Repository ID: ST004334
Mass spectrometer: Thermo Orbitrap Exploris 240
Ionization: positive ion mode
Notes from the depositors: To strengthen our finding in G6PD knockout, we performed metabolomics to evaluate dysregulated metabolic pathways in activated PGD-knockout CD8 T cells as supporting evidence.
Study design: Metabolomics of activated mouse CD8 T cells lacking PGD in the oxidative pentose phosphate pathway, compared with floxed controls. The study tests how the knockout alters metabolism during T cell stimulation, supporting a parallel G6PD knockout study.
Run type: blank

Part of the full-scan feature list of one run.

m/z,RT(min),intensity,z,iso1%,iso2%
186.124,14.09,6.9e3,-,-,-
239.944,14.09,6.6e3,-,-,-
437.345,14.09,6.5e3,-,-,-
238.180,14.09,6.0e3,-,-,-
301.153,14.12,3.1e4,-,-,-
338.163,14.12,2.0e4,-,-,-
378.194,14.12,1.3e4,-,-,-
462.872,14.12,6.8e3,-,-,-
226.180,14.12,6.7e3,-,-,-
316.211,14.12,6.2e3,-,-,-
183.137,14.12,5.9e3,-,-,-
369.227,14.12,5.9e3,-,-,-
129.102,14.12,5.6e3,-,-,-
288.192,14.12,5.2e3,-,-,-
219.899,14.16,2.8e4,-,-,-
192.888,14.16,7.1e3,-,-,-
236.916,14.16,6.6e3,-,-,-
195.126,14.19,9.0e4,1,9,-
130.966,14.19,7.2e4,-,-,-
132.964,14.19,2.7e4,-,-,-
157.086,14.19,2.3e4,-,-,-
204.138,14.19,6.7e3,-,-,-
234.134,14.19,6.0e3,-,-,-
272.095,14.19,5.5e3,-,-,-
210.899,14.22,8.7e3,-,-,-
316.284,14.22,7.6e3,-,-,-
316.866,14.22,6.4e3,-,-,-
278.880,14.25,6.8e3,-,-,-
157.088,14.28,8.9e3,-,-,-
151.100,14.28,7.9e3,-,-,-
144.986,14.28,7.2e3,-,-,-
132.105,14.28,7.0e3,-,-,-
408.259,14.28,6.0e3,-,-,-
237.911,14.31,3.3e4,-,-,-
151.093,14.31,7.3e3,-,-,-
121.101,14.31,6.3e3,-,-,-
136.021,14.31,5.5e3,-,-,-
194.887,14.34,6.5e3,-,-,-
297.962,14.34,5.9e3,-,-,-
200.183,14.34,5.9e3,-,-,-
340.902,14.37,8.9e3,-,-,-
151.100,14.40,7.3e3,-,-,-
329.184,14.40,5.5e3,-,-,-
193.039,14.43,1.2e4,-,-,-
195.117,14.46,3.9e4,-,-,-
239.136,14.46,6.9e3,-,-,-
140.107,14.46,6.7e3,-,-,-
195.134,14.49,1.0e4,-,-,-
151.093,14.49,7.8e3,-,-,-
185.080,14.49,6.5e3,-,-,-
288.192,14.49,5.7e3,-,-,-
261.110,14.49,5.3e3,-,-,-
324.845,14.52,9.8e3,-,-,-
350.217,14.52,7.4e3,-,-,-
212.897,14.52,6.3e3,-,-,-
239.146,14.55,8.5e4,-,-,-
195.103,14.55,7.7e3,-,-,-
276.180,14.55,5.5e3,-,-,-
426.941,14.58,7.1e3,-,-,-
147.091,14.58,7.1e3,-,-,-
322.847,14.58,7.0e3,-,-,-
330.196,14.58,6.1e3,-,-,-
197.117,14.61,5.0e3,-,-,-
393.291,14.61,4.9e3,-,-,-
275.137,14.64,5.4e3,-,-,-
332.189,14.68,6.3e3,-,-,-
426.912,14.68,6.2e3,-,-,-
420.241,14.68,5.7e3,-,-,-
382.866,14.71,9.3e3,-,-,-
482.843,14.71,6.5e3,-,-,-
192.105,14.71,6.0e3,-,-,-
324.928,14.74,3.9e4,-,-,-
244.961,14.74,1.2e4,-,-,-
285.122,14.74,6.1e3,-,-,-
283.171,14.77,2.1e4,-,-,-
203.060,14.77,7.5e3,-,-,-
322.939,14.77,7.0e3,-,-,-
158.165,14.77,6.4e3,-,-,-
283.185,14.77,6.3e3,-,-,-
379.898,14.77,5.5e3,-,-,-
288.087,14.77,5.2e3,-,-,-
206.066,14.77,5.2e3,-,-,-
344.855,14.80,1.0e4,-,-,-
324.899,14.80,1.0e4,-,-,-
227.659,14.80,9.8e3,-,-,-
462.872,14.80,7.9e3,-,-,-
164.078,14.80,7.4e3,-,-,-
500.791,14.80,5.5e3,-,-,-
262.907,14.83,5.3e4,-,-,-
384.895,14.83,2.6e4,-,-,-
462.806,14.83,8.2e3,-,-,-
130.065,14.83,7.8e3,-,-,-
177.044,14.83,7.4e3,-,-,-
421.335,14.83,6.3e3,-,-,-
482.405,14.83,6.2e3,-,-,-
136.021,14.83,5.4e3,-,-,-
272.095,14.83,5.0e3,-,-,-
242.907,14.86,2.9e4,-,-,-
404.865,14.86,1.3e4,-,-,-
344.921,14.86,7.5e3,-,-,-
329.236,14.86,5.9e3,-,-,-
366.946,14.86,5.4e3,-,-,-
239.944,14.86,5.2e3,-,-,-
202.216,14.86,4.8e3,-,-,-
164.930,14.89,9.3e4,-,-,-
128.953,14.89,8.0e4,-,-,-
322.873,14.89,2.1e4,-,-,-
157.086,14.89,1.7e4,-,-,-
168.945,14.89,1.1e4,-,-,-
404.887,14.89,7.3e3,-,-,-
174.081,14.89,6.5e3,-,-,-
424.887,14.89,6.2e3,-,-,-
403.233,14.89,5.5e3,-,-,-
250.941,14.92,6.1e4,-,-,-
340.884,14.92,1.9e4,-,-,-
298.902,14.92,1.9e4,-,-,-
186.912,14.92,1.9e4,-,-,-
284.888,14.92,1.3e4,-,-,-
264.889,14.92,7.9e3,-,-,-
264.954,14.92,7.1e3,-,-,-
179.035,14.92,5.2e3,-,-,-
220.925,14.96,1.0e5,-,-,-
277.108,14.96,2.6e4,-,-,-
300.214,14.96,1.0e4,-,-,-
266.943,14.96,1.0e4,-,-,-
157.080,14.96,8.9e3,-,-,-
424.858,14.96,6.5e3,-,-,-
304.284,14.96,6.3e3,-,-,-
428.902,14.96,6.2e3,-,-,-
358.960,14.96,5.8e3,-,-,-
143.106,14.96,5.4e3,-,-,-
195.117,14.99,4.1e4,-,-,-
418.861,14.99,6.9e3,-,-,-
186.168,14.99,6.7e3,-,-,-
212.897,14.99,6.5e3,-,-,-
402.876,15.02,9.2e3,-,-,-
320.884,15.02,8.8e3,-,-,-
195.134,15.02,8.4e3,-,-,-
402.840,15.02,7.7e3,-,-,-
400.916,15.02,5.3e3,-,-,-
164.007,15.05,7.2e4,-,-,-
252.939,15.05,5.7e4,-,-,-
346.910,15.05,9.6e3,-,-,-
172.109,15.05,7.2e3,-,-,-
283.185,15.05,6.0e3,-,-,-
396.915,15.07,8.4e3,-,-,-
400.887,15.07,6.8e3,-,-,-
344.964,15.10,1.4e4,-,-,-
300.215,15.10,9.9e3,-,-,-
195.038,15.10,6.8e3,-,-,-
208.118,15.10,5.3e3,-,-,-
328.157,15.13,6.2e3,-,-,-
204.994,15.13,6.0e3,-,-,-
238.200,15.15,6.1e3,-,-,-
144.985,15.15,6.1e3,-,-,-
213.148,15.15,6.0e3,-,-,-
213.159,15.15,5.5e3,-,-,-
240.990,15.18,8.6e4,-,-,-
484.897,15.18,7.6e3,-,-,-
158.921,15.18,6.1e3,-,-,-
380.894,15.20,2.3e4,-,-,-
316.978,15.20,7.1e3,-,-,-
420.952,15.20,6.7e3,-,-,-
379.898,15.20,5.7e3,-,-,-
342.975,15.23,8.3e3,-,-,-
580.297,15.23,7.5e3,-,-,-
120.982,15.23,5.3e3,-,-,-
216.122,15.23,5.0e3,-,-,-
283.171,15.26,1.9e4,-,-,-
223.117,15.26,8.1e3,-,-,-
500.918,15.26,7.6e3,-,-,-
258.097,15.26,6.4e3,-,-,-
198.043,15.26,4.9e3,-,-,-
458.872,15.28,1.0e4,-,-,-
270.170,15.28,7.2e3,-,-,-
293.196,15.28,7.1e3,-,-,-
393.223,15.28,6.0e3,-,-,-
186.058,15.31,2.7e4,-,-,-
289.256,15.31,9.7e3,-,-,-
161.133,15.31,5.5e3,-,-,-
179.106,15.31,5.4e3,-,-,-
301.205,15.33,1.2e5,-,-,-
177.112,15.33,6.8e4,-,-,-
212.149,15.33,4.2e4,-,-,-
237.196,15.33,4.0e4,-,-,-
420.332,15.33,3.0e4,1,21,-
422.941,15.33,1.7e4,-,-,-
338.254,15.33,1.0e4,-,-,-
522.882,15.33,7.4e3,-,-,-
200.183,15.33,6.1e3,-,-,-
212.897,15.33,5.8e3,-,-,-
147.091,15.33,5.7e3,-,-,-
279.938,15.33,5.6e3,-,-,-
262.201,15.33,5.3e3,-,-,-
341.228,15.33,5.0e3,-,-,-
375.939,15.36,1.1e4,-,-,-
138.992,15.36,9.9e3,-,-,-
151.100,15.36,7.4e3,-,-,-
177.961,15.36,7.0e3,-,-,-
538.838,15.36,6.0e3,-,-,-
